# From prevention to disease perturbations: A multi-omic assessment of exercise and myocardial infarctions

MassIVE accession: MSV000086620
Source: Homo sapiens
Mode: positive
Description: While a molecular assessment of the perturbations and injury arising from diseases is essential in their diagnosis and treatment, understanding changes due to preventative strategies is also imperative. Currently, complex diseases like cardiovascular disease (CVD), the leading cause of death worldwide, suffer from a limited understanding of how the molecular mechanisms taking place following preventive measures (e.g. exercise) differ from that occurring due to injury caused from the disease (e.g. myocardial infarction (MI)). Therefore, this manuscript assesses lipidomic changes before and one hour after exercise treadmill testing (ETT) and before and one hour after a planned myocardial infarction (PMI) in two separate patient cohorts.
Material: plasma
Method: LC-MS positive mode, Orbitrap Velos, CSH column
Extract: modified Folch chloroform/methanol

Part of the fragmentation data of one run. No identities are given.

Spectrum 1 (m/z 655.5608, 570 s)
96.0193[2]; 115.9122[2]; 119.0860[3]; 123.1062[2]; 134.1394[2]; 144.0130[2]; 262.0444[2]; 287.0994[2]; 351.6895[2]; 357.1766[5]; 372.1855[2]; 373.1626[16]; 374.1884[6]; 375.1835[100]; 393.1941[7]; 402.6705[2]; 530.5639[2]; 580.2355[2]; 637.4115[6]; 653.4104[2]

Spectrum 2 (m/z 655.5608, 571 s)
286.7916[1]; 288.0409[1]; 299.3338[1]; 339.2826[2]; 373.0670[12]; 374.2188[16]; 375.1719[100]; 377.1953[1]; 393.1384[3]; 483.4112[2]; 505.3804[1]; 517.6293[2]; 521.3918[1]; 541.5085[1]; 555.5612[2]; 557.5441[2]; 570.5347[2]; 579.5056[3]; 595.2123[2]; 596.2691[2]; 597.3410[11]; 599.2833[3]; 611.5169[1]; 623.4896[1]; 636.5746[4]; 637.4725[16]; 638.3656[31]; 653.4800[1]

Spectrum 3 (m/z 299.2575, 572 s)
298.1748[1]; 298.1910[1]; 298.2058[1]; 298.2207[1]; 298.2742[100]; 298.3605[1]; 299.1111[1]; 299.2771[29]; 299.3135[1]

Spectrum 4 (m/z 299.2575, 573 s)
81.0804[3]; 102.0462[3]; 123.1224[3]; 143.1065[3]; 151.1481[3]; 153.1461[3]; 154.9984[3]; 157.1809[5]; 165.1360[3]; 169.1083[3]; 179.1628[5]; 183.1278[9]; 185.1300[5]; 197.1849[7]; 199.0614[10]; 211.1443[7]; 225.2336[4]; 229.2432[3]; 239.2238[3]; 243.2162[5]; 245.3082[14]; 253.2154[2]; 257.1324[4]; 263.2070[72]; 271.1192[3]; 281.1768[100]; 282.2762[6]; 299.2619[6]

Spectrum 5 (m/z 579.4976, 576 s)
171.0714[5]; 185.1138[6]; 245.2144[1]; 263.2284[2]; 281.1981[2]; 301.1289[2]; 373.4035[2]; 377.3815[13]; 389.3560[1]; 391.3706[18]; 392.3688[1]; 403.3855[4]; 407.3804[3]; 419.4323[1]; 421.4788[4]; 437.3926[1]; 525.4774[2]; 542.4691[2]; 543.4873[12]; 560.5123[12]; 561.5048[100]; 562.3967[1]

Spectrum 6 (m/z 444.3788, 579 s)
104.0065[9]; 129.8497[11]; 185.1535[100]; 274.7454[11]; 294.6808[11]; 324.3217[11]; 325.3304[23]; 332.9082[9]

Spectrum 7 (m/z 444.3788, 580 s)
111.0629[7]; 173.0776[8]; 185.1912[97]; 257.2919[13]; 262.1031[11]; 270.2203[6]; 285.2934[11]; 289.2616[10]; 293.2524[11]; 297.2838[8]; 300.2760[13]; 301.2719[8]; 310.2304[7]; 316.3209[8]; 324.3789[100]; 325.3806[42]; 328.1854[7]; 333.3199[7]; 349.4256[8]; 359.7927[9]; 384.3289[21]; 386.1676[10]; 407.9835[12]; 412.3844[7]; 416.4245[23]; 425.4846[51]; 426.3520[88]; 427.3061[57]

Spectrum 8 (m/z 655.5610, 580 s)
119.0855[10]; 120.0898[2]; 133.0643[3]; 135.0812[2]; 172.9895[2]; 177.0915[2]; 204.0868[2]; 240.2680[4]; 241.2717[2]; 256.2642[10]; 257.2670[6]; 262.0496[3]; 357.1711[4]; 371.1745[2]; 373.1631[22]; 374.1915[8]; 375.1831[100]; 386.2906[3]; 391.1770[2]; 393.1954[5]; 520.3630[2]; 521.3661[8]; 539.3078[2]; 543.1913[2]; 597.3269[3]; 599.2496[3]; 637.4157[7]; 653.4138[3]

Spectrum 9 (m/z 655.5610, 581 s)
335.2101[2]; 370.2999[2]; 373.2074[13]; 374.1527[11]; 375.0968[100]; 375.9077[2]; 389.3672[2]; 393.0054[2]; 467.2825[2]; 483.1968[2]; 502.1341[2]; 503.1638[3]; 505.4163[3]; 520.2964[5]; 521.3777[8]; 532.3259[1]; 555.4362[2]; 557.3774[2]; 596.3947[2]; 597.4257[9]; 599.2057[4]; 611.3894[2]; 614.5703[2]; 619.4631[2]; 636.4089[2]; 637.3790[20]; 638.3674[5]; 653.4316[3]

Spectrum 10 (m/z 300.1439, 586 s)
80.9927[1]; 125.1147[2]; 157.2070[3]; 209.1773[2]; 211.1078[2]; 225.1470[3]; 239.9233[1]; 242.1033[3]; 254.2218[2]; 257.9338[1]; 268.3052[2]; 271.3374[3]; 281.2998[3]; 282.2663[100]; 283.2972[13]

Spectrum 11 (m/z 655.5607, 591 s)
119.0847[4]; 121.9305[3]; 154.9023[3]; 172.9907[5]; 175.9953[3]; 235.0704[3]; 275.3237[3]; 343.9000[3]; 357.1739[5]; 361.2315[5]; 373.1627[20]; 374.1921[6]; 375.1830[100]; 391.1773[4]; 391.9484[4]; 393.1940[4]; 400.1169[3]; 474.5164[3]; 475.8380[2]; 490.8384[2]; 514.2285[3]; 530.3433[3]; 543.1962[5]; 597.3869[5]; 636.2155[3]; 636.4397[4]; 637.4133[23]; 653.4141[9]

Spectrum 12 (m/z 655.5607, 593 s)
373.1884[13]; 374.2251[9]; 375.1600[100]; 483.3729[4]; 499.2843[4]; 515.3062[2]; 521.3289[2]; 527.3163[4]; 535.3470[4]; 539.3708[3]; 552.1316[2]; 553.3197[3]; 555.4532[2]; 568.0879[3]; 570.4037[5]; 595.3785[5]; 596.3544[5]; 597.4219[15]; 599.2302[5]; 609.6263[3]; 611.4968[3]; 618.6607[2]; 619.4764[3]; 623.5860[2]; 627.4192[4]; 637.4330[44]; 638.3649[5]; 653.5692[6]

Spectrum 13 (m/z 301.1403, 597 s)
99.1302[7]; 119.1101[5]; 123.0949[6]; 125.0814[3]; 128.0226[7]; 133.0913[3]; 150.9417[5]; 165.0239[5]; 172.9713[4]; 177.0408[4]; 187.2181[10]; 201.1748[18]; 205.1515[10]; 213.2071[11]; 227.2014[12]; 228.0950[8]; 229.2639[5]; 234.1878[7]; 239.1754[12]; 241.0626[10]; 242.8770[4]; 244.9057[23]; 254.2285[7]; 255.0922[13]; 259.1267[15]; 269.1738[5]; 282.3163[100]; 283.2693[61]

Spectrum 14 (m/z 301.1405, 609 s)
101.0634[4]; 147.1721[18]; 157.0315[14]; 161.1585[10]; 170.9970[30]; 173.1573[25]; 175.1115[10]; 185.9741[5]; 187.1011[4]; 201.2071[4]; 211.0894[9]; 212.9693[14]; 239.1874[7]; 240.3004[54]; 241.2471[44]; 241.9794[5]; 243.0131[7]; 244.1807[6]; 245.1351[49]; 255.0927[7]; 258.2364[13]; 259.2115[6]; 264.2928[15]; 272.2926[71]; 273.0449[19]; 274.0399[6]; 282.3226[71]; 283.1472[100]

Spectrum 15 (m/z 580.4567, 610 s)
171.0833[12]; 193.1394[2]; 221.1367[6]; 237.1422[25]; 245.1857[2]; 256.2365[2]; 263.2740[4]; 265.1261[82]; 270.3343[4]; 286.2524[2]; 304.2871[6]; 321.2054[15]; 373.4591[4]; 389.3595[3]; 391.3925[53]; 392.3999[20]; 403.3599[3]; 407.3686[4]; 421.3574[3]; 435.3996[4]; 449.4096[2]; 523.4243[3]; 524.4275[21]; 525.5039[2]; 543.4814[13]; 544.4956[9]; 561.5171[100]; 562.5013[64]

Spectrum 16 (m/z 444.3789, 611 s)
157.0793[8]; 185.1239[100]; 185.8412[4]; 211.1254[4]; 257.2470[5]; 259.1358[5]; 260.2354[7]; 271.2899[23]; 272.3143[4]; 311.3360[14]; 316.3886[5]; 324.2812[19]; 325.3874[5]; 340.8818[6]; 342.2805[8]; 358.2611[4]; 359.2658[4]; 370.3763[3]; 383.9931[8]; 386.1547[11]; 388.2313[4]; 396.9410[5]; 403.1272[5]; 412.4009[5]; 416.4978[4]; 425.3451[17]; 426.3677[32]; 427.3777[18]

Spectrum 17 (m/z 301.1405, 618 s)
93.0122[8]; 104.9986[9]; 153.1136[7]; 173.1689[11]; 175.0030[9]; 177.0808[15]; 179.0840[7]; 187.1329[7]; 209.1645[7]; 213.1742[27]; 219.1696[9]; 227.2524[7]; 229.0587[8]; 231.0874[10]; 240.2085[20]; 240.8353[17]; 243.1713[7]; 244.9958[69]; 255.1825[20]; 259.2065[14]; 264.0316[6]; 265.2896[19]; 269.1602[12]; 271.2664[12]; 273.3071[20]; 282.2805[100]; 283.2553[91]; 292.1546[6]

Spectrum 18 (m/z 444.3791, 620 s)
157.1226[1]; 185.1537[100]; 270.2793[1]; 311.2941[1]

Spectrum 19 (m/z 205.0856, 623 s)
93.9778[6]; 106.1129[7]; 162.0286[8]; 205.0861[100]

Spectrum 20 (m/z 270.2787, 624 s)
88.1183[32]; 109.0581[11]; 111.1210[12]; 121.0801[7]; 135.1546[9]; 137.1696[13]; 138.1442[8]; 151.0539[14]; 154.0009[12]; 170.2063[10]; 182.1042[7]; 184.8826[7]; 196.0836[14]; 199.1373[10]; 209.0846[8]; 210.2514[23]; 211.2131[16]; 216.1906[9]; 225.2766[24]; 228.2520[43]; 228.9947[8]; 233.2580[9]; 234.1812[20]; 238.2769[7]; 242.1920[18]; 251.2357[36]; 252.2242[100]; 253.1896[41]

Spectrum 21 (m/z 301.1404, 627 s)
102.0772[2]; 106.0866[2]; 155.1305[3]; 171.0747[5]; 185.0085[5]; 189.1141[2]; 215.2257[5]; 217.0718[5]; 230.9323[5]; 239.1668[2]; 240.0837[3]; 241.1601[7]; 242.2412[4]; 243.2015[3]; 245.1452[5]; 255.1991[8]; 257.1955[2]; 259.1927[4]; 263.2949[2]; 265.1958[2]; 269.2300[5]; 273.1787[4]; 279.1454[2]; 282.3301[100]; 283.2105[42]; 284.1754[8]; 284.9843[2]; 301.1410[22]

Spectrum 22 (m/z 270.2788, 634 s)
70.0204[2]; 94.9878[4]; 102.0203[5]; 119.1261[5]; 128.1110[13]; 140.1345[2]; 158.1793[10]; 179.1904[6]; 184.1020[6]; 185.0836[6]; 199.9820[8]; 206.1287[8]; 207.1906[4]; 227.2065[2]; 228.0797[17]; 238.1697[5]; 243.2211[10]; 252.1775[100]; 253.2094[20]

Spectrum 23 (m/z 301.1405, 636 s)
118.0809[2]; 118.9235[1]; 161.2037[1]; 171.0426[1]; 175.2078[2]; 193.1944[1]; 201.2563[2]; 211.2446[1]; 217.1499[1]; 218.0389[1]; 222.1329[1]; 227.1299[3]; 240.2232[7]; 241.2269[2]; 243.1529[2]; 245.0890[9]; 255.1884[4]; 259.3189[3]; 268.3126[100]; 269.2723[23]; 272.3428[3]; 282.3403[16]; 283.3401[21]; 284.2941[2]

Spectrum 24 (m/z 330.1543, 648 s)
128.8815[11]; 162.0941[4]; 163.1834[4]; 169.1081[8]; 181.1641[7]; 186.0296[44]; 187.1144[6]; 188.1850[3]; 189.2202[3]; 210.0243[4]; 211.0421[4]; 213.1771[7]; 245.2291[6]; 247.7551[11]; 258.1875[3]; 269.2355[20]; 270.1550[21]; 272.2161[30]; 273.2223[3]; 285.2607[7]; 294.8258[9]; 298.3020[9]; 300.1770[6]; 302.3501[14]; 311.1185[45]; 312.2767[100]; 313.2737[85]; 316.2819[8]

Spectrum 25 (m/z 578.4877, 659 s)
95.0851[1]; 104.1068[41]; 124.9996[1]; 184.0735[100]; 221.1174[4]; 244.2634[1]; 258.1106[3]; 270.2794[4]; 284.2592[1]; 302.2699[2]; 326.2700[1]; 395.3519[2]; 522.3792[5]; 541.4612[2]; 542.4666[2]; 559.4708[5]; 560.4098[11]

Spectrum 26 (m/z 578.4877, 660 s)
183.9977[15]; 270.2443[3]; 279.2492[1]; 284.2772[1]; 302.2073[4]; 391.3372[2]; 392.4084[3]; 405.3499[2]; 406.3790[1]; 433.3349[1]; 435.2507[1]; 464.3152[1]; 493.1984[2]; 518.3669[1]; 519.2828[1]; 520.4004[22]; 522.3671[10]; 523.4141[2]; 524.3795[2]; 541.4587[6]; 542.5257[5]; 559.4562[28]; 560.4007[100]; 561.3206[4]; 569.3103[1]

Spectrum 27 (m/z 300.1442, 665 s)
136.9811[14]; 156.2045[11]; 180.1938[5]; 184.1039[13]; 196.0766[7]; 199.8705[9]; 229.1275[10]; 240.1643[43]; 241.2231[28]; 242.1270[9]; 243.2227[14]; 246.2715[9]; 248.1875[20]; 254.2584[19]; 256.1839[7]; 264.1033[22]; 281.3412[54]; 282.2692[100]; 283.2796[66]

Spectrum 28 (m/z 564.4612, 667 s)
265.2363[2]; 270.2637[100]; 270.9081[4]; 288.2670[3]; 321.1795[25]; 528.4327[1]; 545.6362[5]; 546.4728[45]; 547.3674[4]

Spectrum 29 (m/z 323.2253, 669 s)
112.0588[4]; 114.0164[3]; 123.1063[3]; 136.1682[6]; 151.0395[8]; 168.8639[3]; 208.1596[9]; 210.2537[6]; 211.2207[5]; 235.1662[3]; 236.8907[5]; 249.0992[4]; 251.1903[17]; 259.2478[5]; 263.2289[23]; 265.1425[20]; 267.1730[9]; 269.3017[12]; 273.2368[4]; 277.2242[9]; 278.2343[7]; 281.1314[12]; 281.9706[5]; 286.8801[6]; 291.1359[10]; 295.2186[7]; 305.2082[100]; 306.2267[9]

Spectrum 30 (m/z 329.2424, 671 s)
80.0931[7]; 135.1105[7]; 145.1141[7]; 175.0054[16]; 186.0425[36]; 187.1579[31]; 189.1561[19]; 204.9940[7]; 209.0735[7]; 211.0886[13]; 217.2109[6]; 227.1244[6]; 241.2747[14]; 245.2421[6]; 247.0485[7]; 251.1687[19]; 253.0099[80]; 255.1742[19]; 258.2104[8]; 268.2466[32]; 269.1724[76]; 273.1227[23]; 282.2203[7]; 287.0887[5]; 293.1105[20]; 311.0946[100]; 312.0405[32]; 320.0040[9]

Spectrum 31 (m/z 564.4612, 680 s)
265.0871[2]; 270.2267[100]; 288.3383[2]; 321.1780[22]; 545.4266[3]; 546.4014[42]; 547.3093[3]

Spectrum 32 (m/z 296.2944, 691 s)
70.0922[1]; 85.9714[43]; 99.1006[2]; 100.0832[100]; 113.1123[1]; 207.1306[1]; 211.0273[2]; 225.9885[1]; 250.0239[1]; 260.1789[2]; 278.2493[8]; 279.2114[3]

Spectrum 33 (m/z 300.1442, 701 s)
105.9326[5]; 109.1452[4]; 121.9697[9]; 128.0928[15]; 132.8390[4]; 145.0892[4]; 157.1648[3]; 165.1705[4]; 168.1669[3]; 182.9229[3]; 200.1772[4]; 208.1467[6]; 211.1719[6]; 236.2203[6]; 240.0443[5]; 242.0725[14]; 243.2594[5]; 252.0667[11]; 253.1708[7]; 256.7603[16]; 258.1763[7]; 259.0521[8]; 264.9776[15]; 267.2523[11]; 271.1748[6]; 272.2842[57]; 282.3350[100]; 283.2433[73]

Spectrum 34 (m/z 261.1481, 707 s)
57.9018[3]; 106.9780[4]; 109.0590[2]; 118.9701[8]; 137.1640[2]; 153.1919[5]; 157.1804[2]; 159.1852[3]; 161.0483[6]; 165.1783[2]; 177.0535[3]; 179.1651[5]; 185.1746[2]; 187.1398[2]; 189.1590[2]; 197.1013[10]; 201.2298[6]; 203.2227[6]; 204.9135[4]; 215.2238[6]; 216.1893[7]; 217.0706[7]; 219.0980[20]; 229.1454[22]; 233.1728[6]; 243.0951[100]; 243.7681[10]

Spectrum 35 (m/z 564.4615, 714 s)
265.1673[2]; 270.2689[100]; 270.9272[2]; 288.2827[2]; 321.1940[29]; 382.2391[7]; 545.4562[1]; 546.4388[46]; 547.3885[1]

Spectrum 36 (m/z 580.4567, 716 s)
219.0419[2]; 247.2319[1]; 263.0776[2]; 265.1869[1]; 270.2627[100]; 271.2475[2]; 275.1460[2]; 288.2327[2]; 319.1371[3]; 337.1583[3]; 506.3622[1]; 522.4574[2]; 523.3707[12]; 524.3630[5]; 544.5127[1]; 561.6000[9]; 562.4332[50]; 563.3978[2]; 580.4506[73]

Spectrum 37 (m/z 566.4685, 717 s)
221.1179[2]; 270.2799[60]; 271.2830[61]; 272.2863[6]; 321.2069[15]; 322.2103[20]; 323.2127[3]; 547.4573[15]; 548.4601[4]; 564.4622[10]; 566.4692[100]

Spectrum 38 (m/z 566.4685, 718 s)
267.0008[2]; 321.3859[27]; 322.3473[35]; 323.3329[3]; 383.3594[2]; 481.4733[2]; 547.5484[100]; 548.4860[13]

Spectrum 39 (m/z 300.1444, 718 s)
97.0855[3]; 152.0763[5]; 156.1656[9]; 172.1095[7]; 179.1046[3]; 198.7696[3]; 200.0383[6]; 214.9327[3]; 219.0328[5]; 223.2835[5]; 230.2097[14]; 231.2489[6]; 239.8955[31]; 241.0299[5]; 241.9421[35]; 243.0383[11]; 254.2169[6]; 260.2811[5]; 264.0240[5]; 265.0937[4]; 268.1834[100]; 272.2768[27]; 281.2693[4]; 282.3528[90]; 283.3466[98]

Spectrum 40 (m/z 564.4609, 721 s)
265.0951[2]; 270.2759[100]; 288.2668[2]; 321.1941[21]; 546.4663[38]; 547.4248[1]

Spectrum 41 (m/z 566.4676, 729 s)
270.2794[56]; 271.2827[55]; 272.2861[4]; 321.2064[14]; 322.2099[20]; 383.2629[4]; 547.4564[16]; 548.4592[3]; 566.4689[100]

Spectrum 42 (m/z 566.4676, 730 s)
265.1848[2]; 270.3135[99]; 271.2621[100]; 272.2295[10]; 321.2284[23]; 322.2104[27]; 323.2905[4]; 382.3051[4]; 383.2536[6]; 547.4343[71]; 548.4480[18]

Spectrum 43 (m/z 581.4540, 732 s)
237.0950[2]; 245.1937[2]; 263.1808[4]; 265.1097[4]; 270.2534[100]; 271.3071[21]; 281.2078[4]; 301.1696[11]; 302.2099[80]; 303.2768[8]; 321.2829[4]; 337.1460[10]; 338.1750[2]; 398.1867[2]; 421.3595[6]; 433.3559[2]; 435.4408[2]; 447.4234[2]; 521.3533[3]; 522.5368[2]; 523.3802[11]; 524.3871[49]; 525.3628[10]; 527.5227[18]; 545.4218[78]; 562.4420[44]; 563.4330[49]; 564.2922[2]

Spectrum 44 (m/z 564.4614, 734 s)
265.1659[3]; 270.2903[100]; 288.2985[1]; 321.2270[34]; 364.2292[1]; 382.2512[8]; 546.4685[46]; 547.4984[2]

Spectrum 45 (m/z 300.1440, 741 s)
125.0445[6]; 142.1340[5]; 157.1485[3]; 181.0579[3]; 186.1926[10]; 191.0849[5]; 195.0274[4]; 201.1820[4]; 205.0471[5]; 208.2162[10]; 221.1797[3]; 225.2356[5]; 238.1591[2]; 242.3009[2]; 255.0816[3]; 259.1935[4]; 272.1986[35]; 277.8108[5]; 281.2866[6]; 282.2559[83]; 283.2769[100]

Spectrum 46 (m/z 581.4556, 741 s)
219.1016[2]; 263.1276[1]; 265.1433[2]; 270.2790[47]; 271.2826[7]; 275.1638[2]; 302.2216[17]; 319.1903[1]; 337.2014[2]; 398.2531[2]; 466.3158[2]; 468.3317[2]; 506.3832[3]; 507.3862[1]; 524.3917[2]; 534.4518[4]; 535.4535[1]; 562.4456[7]; 563.4492[2]; 581.4572[100]

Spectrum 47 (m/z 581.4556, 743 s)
219.0575[3]; 263.0984[3]; 265.1689[2]; 270.2819[100]; 271.2894[20]; 275.1067[4]; 281.1708[2]; 301.1515[4]; 302.1664[29]; 303.2330[3]; 319.1989[3]; 337.1853[7]; 398.3336[3]; 409.4041[2]; 468.2934[7]; 469.3934[4]; 506.3892[8]; 507.3311[3]; 521.3091[2]; 523.3892[4]; 524.3593[9]; 525.4031[4]; 527.4514[8]; 534.4531[18]; 535.4970[6]; 545.4714[24]; 562.4631[56]; 563.4507[35]

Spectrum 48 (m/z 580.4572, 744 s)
219.1302[3]; 247.2530[2]; 263.1942[3]; 265.1522[3]; 270.2643[100]; 271.2931[3]; 275.1569[4]; 281.0872[2]; 285.2231[2]; 301.2567[3]; 302.2741[3]; 319.2116[4]; 321.1949[2]; 337.1904[5]; 398.2635[5]; 468.3716[3]; 506.3204[5]; 520.4995[2]; 521.4496[8]; 522.4117[7]; 523.3575[9]; 524.4787[9]; 534.4821[13]; 543.4911[3]; 544.4722[5]; 561.4881[22]; 562.4632[87]; 563.5667[5]

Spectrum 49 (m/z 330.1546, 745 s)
128.9220[14]; 145.1689[14]; 162.0469[8]; 171.1366[8]; 185.1998[8]; 186.1249[90]; 187.0847[9]; 189.1312[8]; 197.0988[11]; 199.1054[12]; 205.1294[9]; 207.1492[29]; 211.1823[12]; 213.1098[25]; 227.0872[11]; 244.1956[9]; 245.0783[34]; 253.9838[15]; 258.1782[18]; 268.2133[14]; 270.2544[51]; 272.1201[22]; 274.3032[7]; 287.1921[8]; 302.3533[10]; 311.3022[63]; 312.2372[100]; 313.2442[64]

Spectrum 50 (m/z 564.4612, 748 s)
265.1304[2]; 270.2440[100]; 270.9564[2]; 321.1725[30]; 382.2274[5]; 546.4047[43]

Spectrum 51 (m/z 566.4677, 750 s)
270.2797[47]; 271.2829[50]; 272.2863[5]; 321.2068[15]; 322.2102[21]; 323.2130[3]; 382.2592[2]; 383.2632[4]; 547.4571[14]; 548.4606[3]; 566.4693[100]
